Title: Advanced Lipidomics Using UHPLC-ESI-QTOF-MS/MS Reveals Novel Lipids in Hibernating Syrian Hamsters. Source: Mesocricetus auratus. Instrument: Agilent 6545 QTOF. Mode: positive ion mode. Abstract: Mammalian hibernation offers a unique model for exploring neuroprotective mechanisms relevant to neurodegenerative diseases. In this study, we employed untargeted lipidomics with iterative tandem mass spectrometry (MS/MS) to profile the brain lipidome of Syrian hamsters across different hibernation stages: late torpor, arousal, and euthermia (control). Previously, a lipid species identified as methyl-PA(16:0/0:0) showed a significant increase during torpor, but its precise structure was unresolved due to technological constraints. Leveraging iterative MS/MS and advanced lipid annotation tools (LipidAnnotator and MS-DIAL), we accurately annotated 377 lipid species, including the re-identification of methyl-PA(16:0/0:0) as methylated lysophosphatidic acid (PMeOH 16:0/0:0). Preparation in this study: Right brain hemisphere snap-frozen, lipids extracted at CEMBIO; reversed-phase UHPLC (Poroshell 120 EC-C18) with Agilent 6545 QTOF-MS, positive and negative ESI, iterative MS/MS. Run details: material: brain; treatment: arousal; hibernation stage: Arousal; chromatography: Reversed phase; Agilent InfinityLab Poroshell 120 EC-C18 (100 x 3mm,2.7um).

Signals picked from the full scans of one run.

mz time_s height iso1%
904.016 580 4.8e2 -
876.510 581 1.1e3 54
817.576 581 7.9e2 -
272.258 581 7.1e2 -
852.494 581 5.8e2 -
958.512 581 5.3e2 -
485.440 581 4.8e2 -
921.497 582 1.0e3 56
856.505 582 9.0e2 -
830.509 582 8.4e2 61
727.582 582 7.5e2 -
135.044 582 5.4e2 -
443.305 583 3.4e3 36
918.521 583 3.2e3 55
746.613 583 1.5e3 -
437.352 583 1.4e3 -
1584.099 583 1.4e3 98
796.572 583 1.4e3 -
1106.470 583 7.5e2 -
458.324 583 7.0e2 -
894.477 583 6.9e2 -
1000.522 583 5.7e2 -
1606.079 583 5.5e2 102
1628.063 583 5.3e2 -
1650.042 583 5.3e2 89
251.182 583 4.9e2 -
768.594 584 3.4e3 43
423.336 584 3.4e3 24
878.506 584 2.1e3 54
1024.465 584 2.1e3 56
944.515 584 1.4e3 48
823.646 584 1.1e3 -
415.274 584 1.1e3 -
804.666 584 9.9e2 36
934.508 584 8.5e2 -
1016.517 584 6.7e2 -
893.560 584 6.1e2 -
252.158 584 5.6e2 -
782.650 585 2.7e3 62
924.581 585 1.1e3 55
769.627 585 8.7e2 -
916.581 585 7.7e2 -
471.321 585 6.6e2 -
1032.600 585 5.8e2 -
800.660 586 3.0e3 51
457.321 586 2.5e3 -
741.599 586 9.8e2 68
747.616 586 8.7e2 -
839.545 586 6.5e2 -
383.269 586 6.1e2 -
411.317 586 5.4e2 -
383.329 586 4.9e2 -
738.542 587 2.0e3 47
605.456 587 7.2e2 -
100.112 587 6.5e2 -
848.659 588 3.4e3 47
732.593 588 1.2e3 52
817.563 588 1.2e3 -
598.588 588 1.0e3 -
515.348 588 5.6e2 -
950.597 589 2.0e3 52
129.109 589 6.1e2 -
776.591 590 3.1e3 44
762.503 590 2.8e3 44
457.411 590 6.9e2 -
338.255 590 5.6e2 -
206.913 591 6.1e2 -
950.449 591 5.1e2 -
462.289 591 4.9e2 -
172.096 592 5.9e2 -
240.154 592 5.1e2 -
1020.529 593 7.1e2 -
300.289 593 6.4e2 -
844.507 593 6.1e2 -
940.579 593 5.9e2 -
848.559 593 5.2e2 -
154.141 593 4.6e2 -
818.570 594 3.4e3 50
820.588 594 6.6e2 -
917.566 594 5.7e2 -
400.344 594 5.7e2 -
361.223 594 5.4e2 -
860.538 594 5.2e2 -
978.539 594 4.6e2 -
874.570 595 7.2e2 -
914.585 596 1.7e3 53
568.335 596 6.4e2 -
839.556 596 6.1e2 -
399.351 596 4.8e2 -
228.195 597 6.5e2 -
122.055 597 5.3e2 -
817.576 598 8.7e2 -
758.614 598 6.6e2 52
402.234 598 5.2e2 -
780.596 599 9.9e2 46
794.508 599 5.1e2 -
740.605 599 4.7e2 -
455.348 599 4.6e2 -
772.524 600 1.0e3 -
132.102 600 6.7e2 -
